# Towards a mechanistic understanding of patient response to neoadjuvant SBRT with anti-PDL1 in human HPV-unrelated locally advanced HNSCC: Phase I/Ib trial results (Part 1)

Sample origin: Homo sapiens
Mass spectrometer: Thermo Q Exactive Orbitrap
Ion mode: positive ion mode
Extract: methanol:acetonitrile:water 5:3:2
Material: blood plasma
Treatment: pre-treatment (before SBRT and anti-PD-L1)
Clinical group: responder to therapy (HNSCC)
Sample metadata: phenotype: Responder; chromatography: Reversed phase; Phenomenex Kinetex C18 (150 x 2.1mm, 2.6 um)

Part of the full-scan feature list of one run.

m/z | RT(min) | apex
125.096 | 3.96 | 4.3e4
82.639 | 3.97 | 7.7e4
465.128 | 3.97 | 5.7e4
667.174 | 3.97 | 4.6e4
329.918 | 3.98 | 9.1e4
277.860 | 3.98 | 8.2e4
142.962 | 3.98 | 7.7e4
135.992 | 3.98 | 6.4e4
129.959 | 3.98 | 5.6e4
100.933 | 3.98 | 5.3e4
72.938 | 3.98 | 2.3e5
214.987 | 3.98 | 2.3e5
320.883 | 3.98 | 1.6e5
119.026 | 3.98 | 1.5e5
199.975 | 3.98 | 1.4e5
684.201 | 3.98 | 6.0e4
234.956 | 3.99 | 2.0e5
313.928 | 3.99 | 1.2e5
184.989 | 3.99 | 8.6e4
372.941 | 3.99 | 7.0e4
129.066 | 3.99 | 6.2e4
240.180 | 3.99 | 5.9e4
98.014 | 3.99 | 5.6e4
194.975 | 3.99 | 4.5e4
78.000 | 3.99 | 2.9e5
201.991 | 3.99 | 2.1e5
173.960 | 3.99 | 2.1e5
287.888 | 3.99 | 2.1e5
112.520 | 3.99 | 2.1e5
139.963 | 3.99 | 1.6e5
331.915 | 3.99 | 1.5e5
175.492 | 3.99 | 1.3e5
224.996 | 3.99 | 1.2e5
247.943 | 3.99 | 1.1e5
110.670 | 3.99 | 1.1e5
199.000 | 3.99 | 8.4e4
316.891 | 3.99 | 6.4e4
179.991 | 3.99 | 6.2e4
281.051 | 3.99 | 5.8e4
117.028 | 4.00 | 2.6e5
193.504 | 4.00 | 7.9e4
309.131 | 4.00 | 4.7e4
192.964 | 4.00 | 4.4e4
296.038 | 4.00 | 4.0e4
216.983 | 4.01 | 4.9e4
127.972 | 4.02 | 5.3e4
190.967 | 4.02 | 1.7e5
193.989 | 4.02 | 1.5e5
538.164 | 4.02 | 9.4e4
170.985 | 4.02 | 9.2e4
183.982 | 4.02 | 8.8e4
241.002 | 4.02 | 7.0e4
97.029 | 4.02 | 5.2e4
559.130 | 4.02 | 4.9e4
95.086 | 4.02 | 4.0e4
142.123 | 4.03 | 9.7e4
193.999 | 4.03 | 6.5e4
115.522 | 4.03 | 6.0e4
201.999 | 4.03 | 4.1e4
111.092 | 4.03 | 4.0e4
165.994 | 4.04 | 8.7e4
112.520 | 4.05 | 1.9e5
98.985 | 4.05 | 1.6e5
209.946 | 4.05 | 7.8e4
94.547 | 4.06 | 1.1e5
140.070 | 4.06 | 9.2e4
329.030 | 4.06 | 4.9e4
148.088 | 4.06 | 4.1e4
155.081 | 4.06 | 3.4e4
133.086 | 4.07 | 5.4e4
485.112 | 4.07 | 6.4e4
191.962 | 4.07 | 5.3e4
81.071 | 4.07 | 5.0e4
302.914 | 4.07 | 4.3e4
539.145 | 4.07 | 3.6e4
177.087 | 4.08 | 1.1e5
149.071 | 4.08 | 1.0e5
161.050 | 4.08 | 6.8e4
125.964 | 4.08 | 5.2e4
658.223 | 4.08 | 5.2e4
156.077 | 4.08 | 5.0e4
178.949 | 4.08 | 4.9e4
82.015 | 4.08 | 4.7e4
341.923 | 4.08 | 4.4e4
174.113 | 4.08 | 4.3e4
174.076 | 4.08 | 3.7e4
112.067 | 4.08 | 3.4e4
173.078 | 4.08 | 2.2e5
215.984 | 4.08 | 1.1e5
105.091 | 4.08 | 1.0e5
128.082 | 4.08 | 3.9e4
168.016 | 4.09 | 1.1e5
83.041 | 4.09 | 5.3e4
85.040 | 4.09 | 4.5e4
216.123 | 4.09 | 4.7e4
151.075 | 4.09 | 4.0e4
111.081 | 4.09 | 3.3e4
411.093 | 4.10 | 6.2e4
224.067 | 4.10 | 3.9e4
99.081 | 4.10 | 3.2e4
328.983 | 4.11 | 5.4e4
612.184 | 4.11 | 5.2e4
264.180 | 4.11 | 5.1e4
84.067 | 4.11 | 4.4e4
70.013 | 4.11 | 4.1e4
132.066 | 4.12 | 3.6e4
435.170 | 4.12 | 3.8e4
559.131 | 4.12 | 3.2e4
82.638 | 4.13 | 5.2e4
182.033 | 4.13 | 4.1e4
155.081 | 4.13 | 3.3e4
659.834 | 4.14 | 1.1e5
195.138 | 4.14 | 3.3e4
165.091 | 4.14 | 3.0e4
241.104 | 4.14 | 8.9e4
658.224 | 4.14 | 3.6e4
172.018 | 4.14 | 3.4e4
108.056 | 4.14 | 3.1e4
667.176 | 4.16 | 3.5e4
612.161 | 4.16 | 3.3e4
197.992 | 4.16 | 3.3e4
140.070 | 4.17 | 7.1e4
162.998 | 4.17 | 9.4e4
241.002 | 4.17 | 4.1e4
141.051 | 4.17 | 3.6e4
536.165 | 4.18 | 3.0e5
190.071 | 4.18 | 1.8e5
156.042 | 4.18 | 6.1e4
196.126 | 4.18 | 4.8e4
94.066 | 4.18 | 4.6e4
176.030 | 4.18 | 4.3e4
125.964 | 4.18 | 3.9e4
164.071 | 4.18 | 3.7e4
521.137 | 4.18 | 3.7e4
145.040 | 4.18 | 3.0e4
185.023 | 4.18 | 9.8e4
112.520 | 4.18 | 8.0e4
190.993 | 4.18 | 7.3e4
113.108 | 4.18 | 5.4e4
322.077 | 4.18 | 5.0e4
199.001 | 4.18 | 4.3e4
482.153 | 4.18 | 4.2e4
156.077 | 4.18 | 4.0e4
140.986 | 4.18 | 3.8e4
224.128 | 4.18 | 3.3e4
280.162 | 4.18 | 3.2e4
115.095 | 4.19 | 3.4e4
75.101 | 4.19 | 3.3e4
183.138 | 4.20 | 4.0e4
287.149 | 4.20 | 4.0e4
138.066 | 4.20 | 3.6e4
124.041 | 4.20 | 3.1e4
167.081 | 4.21 | 3.4e4
172.018 | 4.21 | 3.0e4
357.066 | 4.21 | 3.6e4
178.949 | 4.21 | 3.1e4
116.043 | 4.21 | 3.0e4
168.123 | 4.23 | 2.7e4
119.014 | 4.23 | 3.7e4
85.048 | 4.24 | 2.2e4
144.138 | 4.25 | 2.5e4
149.060 | 4.25 | 2.4e4
201.972 | 4.27 | 3.3e4
165.091 | 4.27 | 3.3e4
80.025 | 4.27 | 2.8e4
85.040 | 4.28 | 3.6e4
521.118 | 4.28 | 3.0e4
105.111 | 4.29 | 8.3e4
115.087 | 4.29 | 3.4e4
75.101 | 4.29 | 3.4e4
137.071 | 4.33 | 3.2e4
123.049 | 4.33 | 3.0e4
268.978 | 4.34 | 3.0e4
127.058 | 4.34 | 2.7e4
301.141 | 4.34 | 2.7e4
188.092 | 4.35 | 3.5e4
198.112 | 4.35 | 2.9e4
182.117 | 4.36 | 3.3e4
612.160 | 4.36 | 3.0e4
287.149 | 4.36 | 2.9e4
658.224 | 4.36 | 4.0e4
201.972 | 4.36 | 3.8e4
510.185 | 4.36 | 3.8e4
115.095 | 4.36 | 3.3e4
188.128 | 4.36 | 3.1e4
172.018 | 4.36 | 3.1e4
80.025 | 4.36 | 3.0e4
482.153 | 4.36 | 2.9e4
210.112 | 4.36 | 2.9e4
102.536 | 4.37 | 1.4e5
214.107 | 4.38 | 3.1e4
208.097 | 4.38 | 2.9e4
369.351 | 4.38 | 3.3e4
184.133 | 4.38 | 2.7e4
75.045 | 4.38 | 2.6e4
129.055 | 4.39 | 2.7e5
111.064 | 4.41 | 3.1e4
131.061 | 4.41 | 3.1e4
73.066 | 4.41 | 2.9e4
157.049 | 4.41 | 2.4e4
133.101 | 4.43 | 3.3e4
667.176 | 4.45 | 2.5e4
95.050 | 4.46 | 2.4e4
612.160 | 4.47 | 3.2e4
331.284 | 4.47 | 4.2e4
100.012 | 4.47 | 3.8e4
197.154 | 4.47 | 3.1e4
107.086 | 4.47 | 3.0e4
118.032 | 4.47 | 2.4e4
521.137 | 4.48 | 3.4e4
133.927 | 4.48 | 3.3e4
150.027 | 4.48 | 3.1e4
108.518 | 4.48 | 3.1e4
209.154 | 4.48 | 3.1e4
235.133 | 4.48 | 3.0e4
179.107 | 4.48 | 3.0e4
205.107 | 4.48 | 2.9e4
253.216 | 4.48 | 2.7e4
99.014 | 4.49 | 8.2e4
133.975 | 4.52 | 3.9e4
140.034 | 4.52 | 2.9e4
89.072 | 4.52 | 2.4e4
150.027 | 4.53 | 3.0e4
115.070 | 4.53 | 2.8e4
198.112 | 4.53 | 2.8e4
179.107 | 4.53 | 2.8e4
210.112 | 4.53 | 2.7e4
171.076 | 4.53 | 2.6e4
85.048 | 4.53 | 3.5e4
332.206 | 4.53 | 3.3e4
149.060 | 4.53 | 3.3e4
521.137 | 4.53 | 3.3e4
208.097 | 4.53 | 2.8e4
95.050 | 4.53 | 2.7e4
287.149 | 4.54 | 4.0e4
631.803 | 4.54 | 3.7e4
186.112 | 4.54 | 3.6e4
297.242 | 4.54 | 3.5e4
482.154 | 4.54 | 3.5e4
381.986 | 4.54 | 3.4e4
165.055 | 4.54 | 3.4e4
182.118 | 4.54 | 3.4e4
658.224 | 4.54 | 3.3e4
199.133 | 4.54 | 3.3e4
188.128 | 4.54 | 3.3e4
436.166 | 4.54 | 3.3e4
108.518 | 4.55 | 3.3e4
129.055 | 4.55 | 3.0e5
205.107 | 4.56 | 2.8e4
197.117 | 4.59 | 2.4e4
213.148 | 4.59 | 2.6e4
268.978 | 4.60 | 2.7e4
521.117 | 4.60 | 2.7e4
115.095 | 4.60 | 2.3e4
88.113 | 4.61 | 2.8e4
76.077 | 4.61 | 2.4e4
94.547 | 4.61 | 2.4e4
111.064 | 4.61 | 2.9e4
297.242 | 4.61 | 2.8e4
170.961 | 4.62 | 2.9e4
75.045 | 4.63 | 3.3e4
150.055 | 4.63 | 2.9e4
107.086 | 4.63 | 2.7e4
108.056 | 4.63 | 2.4e4
129.055 | 4.63 | 3.3e5
193.989 | 4.63 | 3.0e4
115.070 | 4.63 | 3.0e4
187.133 | 4.63 | 3.0e4
190.967 | 4.63 | 3.0e4
210.112 | 4.63 | 2.7e4
332.206 | 4.63 | 2.6e4
144.037 | 4.63 | 2.6e4
197.992 | 4.63 | 2.5e4
118.058 | 4.63 | 2.4e4
235.133 | 4.64 | 3.1e4
612.160 | 4.64 | 2.9e4
157.050 | 4.64 | 2.8e4
115.095 | 4.65 | 2.1e4
83.537 | 4.67 | 3.0e4
129.055 | 4.68 | 2.9e5
241.104 | 4.69 | 3.4e4
190.993 | 4.69 | 3.1e4
190.107 | 4.69 | 2.6e4
152.107 | 4.69 | 2.6e4
163.965 | 4.69 | 2.6e4
85.049 | 4.69 | 2.4e4
155.993 | 4.69 | 3.7e4
125.043 | 4.69 | 2.3e4
114.967 | 4.70 | 3.2e4
730.245 | 4.70 | 2.6e4
297.242 | 4.70 | 2.6e4
76.077 | 4.70 | 2.5e4
125.024 | 4.71 | 2.5e4
197.992 | 4.72 | 3.2e4
658.224 | 4.72 | 2.8e4
133.101 | 4.72 | 2.7e4
94.546 | 4.73 | 2.8e4
129.018 | 4.74 | 3.0e4
214.123 | 4.75 | 2.5e4
157.050 | 4.75 | 2.5e4
126.046 | 4.75 | 2.8e4
152.082 | 4.75 | 2.4e4
203.053 | 4.76 | 2.9e4
108.518 | 4.78 | 3.3e4
150.055 | 4.78 | 2.8e4
95.050 | 4.78 | 2.8e4
193.989 | 4.79 | 3.6e4
146.030 | 4.79 | 2.5e4
141.102 | 4.79 | 2.4e4
187.071 | 4.80 | 2.5e4
205.107 | 4.80 | 3.5e4
225.185 | 4.80 | 3.0e4
220.954 | 4.80 | 2.9e4
539.145 | 4.80 | 2.6e4
113.108 | 4.82 | 3.2e4
76.077 | 4.82 | 3.0e4
143.082 | 4.82 | 2.9e4
107.086 | 4.82 | 2.8e4
75.101 | 4.83 | 2.7e4
129.055 | 4.85 | 2.5e5
103.087 | 4.85 | 3.7e4
253.216 | 4.85 | 2.5e4
374.098 | 4.85 | 2.2e4
118.058 | 4.86 | 2.7e4
120.066 | 4.86 | 2.4e4
429.088 | 4.86 | 3.2e4
106.050 | 4.86 | 2.6e4
118.065 | 4.87 | 2.4e4
182.058 | 4.88 | 2.7e4
171.076 | 4.88 | 2.7e4
182.117 | 4.88 | 2.1e4
301.141 | 4.89 | 2.5e4
210.112 | 4.90 | 2.3e4
129.055 | 4.90 | 2.8e5
359.028 | 4.90 | 2.9e4
125.024 | 4.90 | 2.9e4
126.046 | 4.90 | 2.9e4
115.095 | 4.90 | 2.6e4
75.045 | 4.91 | 3.3e4
141.102 | 4.94 | 2.5e4
150.055 | 4.96 | 2.8e4
521.118 | 4.96 | 2.5e4
225.185 | 4.96 | 2.3e4
118.032 | 4.96 | 2.3e4
129.055 | 4.98 | 2.6e5
